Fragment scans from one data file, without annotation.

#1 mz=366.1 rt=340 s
216.5 100
109.8 23

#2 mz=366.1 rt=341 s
220.2 100
60.0 82
220.2 76
68.2 73
79.6 70
89.1 70
79.3 69
87.4 69
318.3 68
348.0 67

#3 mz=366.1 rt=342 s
200.8 100
173.7 99
113.5 96
147.6 94
132.3 91
50.4 89
239.7 85
62.6 83

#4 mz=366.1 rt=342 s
215.4 100
97.0 18
304.3 18
121.4 14
98.9 12
144.9 12
58.6 10

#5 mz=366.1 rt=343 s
215.3 100
215.4 54
304.3 32
58.7 21
55.8 21
245.9 21
63.4 20
61.7 20
112.1 19
63.0 18

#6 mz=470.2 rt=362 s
200.6 100
220.2 97
62.0 88
140.7 82
118.5 80
62.7 79
166.4 77
163.8 77
73.9 74
79.6 73

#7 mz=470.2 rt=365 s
62.0 100
220.2 31
75.0 21
53.2 19
181.7 19
82.7 19
171.0 19
54.4 17

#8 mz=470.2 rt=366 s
215.6 100
215.6 40
130.0 29
110.6 18
101.8 16
60.4 16
89.5 16
51.4 14

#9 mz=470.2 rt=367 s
62.0 100
162.1 76
51.3 68
220.2 68
252.6 63
230.5 63
90.2 60
163.3 58
203.2 58
130.9 58

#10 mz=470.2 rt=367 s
215.6 100
198.8 20
382.0 19
158.3 19
191.6 17
140.2 16
60.5 15
50.6 14

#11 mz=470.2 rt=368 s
215.6 100
304.3 22
53.0 18
116.8 17
254.2 17
202.4 17
311.1 17
307.8 16
287.9 15
95.8 15

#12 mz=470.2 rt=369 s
62.0 100
266.0 83
174.0 68
85.4 66
56.5 64
101.7 63
88.5 63
166.6 60
91.3 59
53.1 59

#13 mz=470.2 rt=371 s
62.0 100
130.0 61
150.0 56
108.1 51
202.5 51
50.5 51
419.7 48
52.7 47
77.9 45
71.3 45
